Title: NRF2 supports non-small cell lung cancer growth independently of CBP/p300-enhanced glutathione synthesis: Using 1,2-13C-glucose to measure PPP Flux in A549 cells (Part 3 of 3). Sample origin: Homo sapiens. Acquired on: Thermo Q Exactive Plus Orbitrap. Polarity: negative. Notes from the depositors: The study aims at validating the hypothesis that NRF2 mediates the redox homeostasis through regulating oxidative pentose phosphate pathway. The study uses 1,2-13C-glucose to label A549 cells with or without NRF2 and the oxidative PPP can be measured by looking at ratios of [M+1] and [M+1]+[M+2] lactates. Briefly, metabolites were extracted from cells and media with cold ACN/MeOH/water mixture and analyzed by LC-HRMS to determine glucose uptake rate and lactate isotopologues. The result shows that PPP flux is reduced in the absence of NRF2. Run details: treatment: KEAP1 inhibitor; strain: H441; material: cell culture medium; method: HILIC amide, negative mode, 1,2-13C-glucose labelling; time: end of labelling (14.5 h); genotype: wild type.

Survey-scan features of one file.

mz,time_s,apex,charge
172.097,166,2.1e5,-
91.029,166,6.3e5,1
134.046,166,3.3e5,-
209.934,166,2.0e5,1
256.961,166,1.7e5,-
288.909,166,1.6e5,-
106.040,167,6.0e5,-
107.035,167,1.0e5,-
140.985,168,6.0e5,-
116.971,168,1.3e5,-
225.113,168,4.0e5,1
248.845,168,2.6e5,-
165.021,168,1.4e5,-
251.059,168,9.3e4,-
101.932,168,7.9e4,-
112.984,168,6.2e5,-
188.971,168,3.4e5,-
103.039,168,2.2e5,-
249.103,168,1.9e5,-
144.922,168,1.7e5,-
91.002,168,1.3e5,-
105.018,168,1.2e5,-
100.932,169,7.0e5,-
95.975,169,8.7e4,-
116.933,169,2.3e5,-
125.899,169,1.2e5,-
146.982,170,8.8e4,-
129.029,170,1.9e5,-
86.023,171,1.1e5,-
125.899,171,1.2e5,-
99.007,171,9.8e4,-
234.993,171,9.3e4,-
132.056,171,3.7e5,-
133.060,171,3.6e5,-
187.041,171,2.0e5,-
248.849,171,1.7e5,-
309.033,171,1.5e5,-
134.063,172,3.1e5,-
130.050,172,9.9e4,-
227.059,172,9.4e4,-
217.070,172,8.7e4,-
116.034,172,9.3e4,-
243.968,172,9.1e4,-
127.947,172,8.2e4,-
355.081,172,7.9e4,-
171.946,173,2.4e5,-
247.013,173,2.4e5,-
189.048,173,1.7e5,-
297.243,173,7.6e4,-
203.044,173,3.0e5,-
125.899,173,1.3e5,-
185.011,173,9.6e4,-
157.011,173,9.3e4,-
173.033,173,2.1e5,-
99.924,173,1.8e5,-
245.974,173,9.4e4,-
176.008,174,9.9e4,-
126.018,174,8.3e4,-
221.012,174,1.1e5,-
201.037,174,2.6e5,-
248.845,174,2.5e5,-
61.971,174,2.1e5,-
174.001,174,1.6e5,-
249.104,174,1.4e5,-
62.003,174,1.2e5,-
116.886,174,8.4e4,-
144.029,174,1.6e5,-
116.024,174,1.6e5,-
116.971,175,7.9e4,-
125.899,175,1.3e5,-
298.060,175,9.4e4,-
188.949,175,7.9e4,-
130.991,175,6.3e5,-
249.020,175,1.1e5,-
249.099,176,2.6e5,-
171.026,176,3.7e5,-
116.933,176,2.3e5,-
99.019,176,1.1e5,-
248.849,177,1.6e5,-
135.970,177,6.7e5,-
93.034,177,1.4e5,-
215.128,177,1.0e5,-
264.996,177,1.0e5,-
218.103,178,4.9e5,-
281.099,178,1.9e5,-
173.953,178,1.8e5,-
143.034,178,8.1e4,-
331.032,178,7.8e4,-
134.893,178,5.6e5,-
91.002,178,1.2e5,-
60.014,178,1.0e5,-
116.923,178,9.0e4,-
262.989,178,1.7e5,-
211.931,178,8.9e4,-
289.102,179,6.6e5,1
145.049,179,2.0e5,-
125.899,179,1.9e5,-
91.058,179,1.1e5,-
249.101,179,2.4e5,-
333.091,179,2.3e5,-
125.899,179,1.3e5,-
307.112,180,3.9e5,1
248.847,181,2.4e5,-
61.971,181,2.2e5,-
126.904,181,1.5e5,-
249.104,181,1.3e5,-
62.003,181,1.2e5,-
89.051,181,8.3e4,-
105.988,182,9.4e4,-
125.899,182,1.4e5,-
116.933,182,2.3e5,-
99.007,182,9.1e4,-
144.922,183,1.0e5,-
114.064,183,8.1e4,-
158.054,183,7.8e4,-
94.029,183,7.5e4,-
159.058,183,5.4e5,-
156.048,183,7.7e4,-
125.899,183,1.7e5,-
110.035,183,1.6e5,-
202.996,183,7.7e4,-
103.039,184,1.7e5,-
112.014,184,1.5e5,-
192.883,184,1.3e5,-
270.889,184,8.6e4,-
144.065,184,1.6e5,-
116.923,184,1.0e5,-
248.845,185,2.4e5,-
99.924,185,2.0e5,-
142.974,185,1.3e5,-
249.104,185,1.2e5,-
116.886,185,1.2e5,-
116.933,185,2.3e5,-
134.046,186,4.6e5,-
128.003,186,7.6e4,-
243.062,186,1.8e5,-
136.025,186,7.8e4,-
116.968,186,1.1e5,-
341.084,186,1.0e5,-
169.873,187,1.4e5,-
102.018,187,1.0e5,-
155.070,187,8.9e4,-
121.040,187,2.5e5,-
217.011,187,1.4e5,-
202.987,187,1.3e6,-
88.003,187,2.2e5,-
151.060,187,1.2e5,-
433.068,187,1.2e5,-
96.968,187,1.1e5,-
237.950,188,1.8e5,-
249.096,188,1.0e5,-
99.924,188,2.3e5,-
248.848,188,2.3e5,-
116.887,188,1.3e5,-
88.996,188,8.6e4,-
283.078,188,8.4e4,-
116.923,188,1.3e5,-
89.940,188,9.3e4,-
201.113,189,1.2e5,-
148.905,189,9.2e4,-
218.963,189,7.8e4,-
164.071,189,8.2e5,1
182.031,189,2.9e5,-
128.034,189,2.1e5,-
216.030,189,1.5e5,2
328.070,189,1.2e5,-
125.899,189,1.4e5,-
116.923,189,1.1e5,-
146.045,189,9.4e4,-
171.065,189,5.1e5,-
249.101,190,2.3e5,-
190.883,190,1.7e5,-
187.097,190,1.6e5,-
127.075,190,1.3e5,-
200.986,190,1.1e5,-
94.979,190,6.9e5,-
127.025,190,1.2e5,-
116.968,190,1.2e5,-
227.165,190,1.0e5,-
116.971,190,9.9e4,-
248.843,190,1.6e5,-
115.002,191,2.0e5,-
125.899,191,1.2e5,-
461.099,191,7.6e4,-
212.090,191,1.6e5,-
129.018,191,8.1e4,-
95.975,191,7.6e4,-
173.045,192,1.6e5,-
125.899,192,1.4e5,-
116.923,192,1.1e5,-
327.086,192,1.3e5,-
200.056,192,1.1e5,-
217.011,193,1.7e5,-
87.019,193,8.9e4,-
196.909,193,9.3e4,-
126.904,193,1.3e5,-
248.847,194,2.3e5,-
82.028,194,2.0e5,-
118.932,194,1.8e5,-
116.887,194,1.4e5,-
